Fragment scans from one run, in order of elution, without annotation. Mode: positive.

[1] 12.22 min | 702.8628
430.9117	4
362.9224	11
294.9419	3
227.9528	4
226.9513	100
158.9651	21

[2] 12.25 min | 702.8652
430.9106	5
362.9254	12
294.9393	5
227.9575	4
226.9516	100
158.9654	23

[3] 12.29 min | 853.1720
853.1700	100
442.8639	11
362.9153	14
310.9393	9
228.9559	7
226.9481	51
226.8977	7
200.9501	22
184.0728	8
158.9707	15

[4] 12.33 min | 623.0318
623.0336	88
558.0162	25
540.0022	100
477.9870	39
475.9901	21
455.9879	25
415.9718	13
393.9643	21
331.9553	17
125.9941	14

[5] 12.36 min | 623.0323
623.0322	100
558.0161	27
541.0028	14
540.0069	95
477.9911	42
475.9952	22
455.9841	20
415.9699	16
413.9756	13
393.9699	25

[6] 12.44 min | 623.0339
623.0331	100
558.0103	28
540.0068	97
477.9897	36
475.9916	18
455.9890	18
415.9746	14
413.9778	16
393.9709	19
331.9537	12

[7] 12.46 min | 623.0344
623.0320	100
558.0189	38
541.0134	13
540.0054	93
477.9896	43
475.9942	24
455.9874	21
413.9781	16
393.9669	20
331.9529	14

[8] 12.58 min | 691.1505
691.1459	70
689.1605	100
689.0634	14
622.0485	12
622.0045	9
601.9888	11
540.0208	10
363.0399	8
361.0272	12
300.0667	8

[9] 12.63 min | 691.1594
691.1553	54
689.1545	100
622.0279	15
602.0220	23
539.9969	19
519.9915	11
433.0745	8
361.0358	11
239.0453	11
184.0679	9

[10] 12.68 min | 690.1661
690.1570	100
622.0298	22
602.0258	23
430.0816	17
362.0235	25
361.0236	40
360.0409	18
359.0124	25
301.0599	26
225.0479	20

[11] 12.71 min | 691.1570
691.1533	51
689.1609	100
689.0776	16
622.0331	16
602.0245	11
540.0107	15
520.0040	11
363.0236	12
301.0522	12
225.0484	9

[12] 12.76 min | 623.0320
623.0334	97
558.0170	35
540.0071	100
477.9886	43
475.9951	22
455.9871	23
415.9716	17
413.9755	15
393.9702	28
331.9553	15

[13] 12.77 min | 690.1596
690.1588	100
602.0244	16
361.0280	22
360.0313	25
359.0250	15
356.0698	17
240.0929	13
239.0911	15
225.0507	15
223.0704	16

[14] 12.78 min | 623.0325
623.0328	95
558.0183	31
541.0085	12
540.0062	100
477.9892	39
475.9914	25
455.9844	16
415.9723	14
413.9774	17
393.9713	23

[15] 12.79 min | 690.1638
690.1678	100
602.0190	42
540.0363	21
540.0079	22
361.0207	55
358.0572	17
284.9957	17
240.0973	20
225.0415	17
167.0525	33

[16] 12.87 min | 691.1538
691.1569	59
689.1591	100
639.9834	8
622.0159	9
602.0326	16
540.0128	24
362.0118	10
361.0322	16
301.0593	10
225.0399	8

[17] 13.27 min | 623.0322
623.0317	100
558.0167	38
540.0059	100
477.9907	40
475.9913	22
455.9878	19
415.9730	16
413.9763	15
393.9714	25
331.9525	14

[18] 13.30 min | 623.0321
623.0308	88
558.0152	34
540.0056	100
477.9894	38
475.9931	23
455.9872	20
415.9733	15
413.9760	14
393.9715	23
331.9535	11

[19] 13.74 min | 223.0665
167.0402	7
149.0250	100
148.9918	9
146.9796	5
121.0604	7
121.0333	15

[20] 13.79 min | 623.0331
623.0321	87
558.0165	31
540.0061	100
477.9883	37
475.9930	24
455.9859	19
415.9728	13
413.9776	14
393.9710	23
331.9548	13

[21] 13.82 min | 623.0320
623.0322	93
558.0175	33
540.0070	100
477.9893	37
475.9940	23
455.9875	21
415.9724	15
413.9790	16
393.9692	21
331.9557	14

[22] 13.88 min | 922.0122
922.0188	100
789.9915	5
565.9542	6
301.1383	6

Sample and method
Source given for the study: animalia
MS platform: maXis
Preparation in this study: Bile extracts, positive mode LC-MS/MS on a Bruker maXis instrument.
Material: bile
Method: positive mode LC-MS/MS, maXis
Project: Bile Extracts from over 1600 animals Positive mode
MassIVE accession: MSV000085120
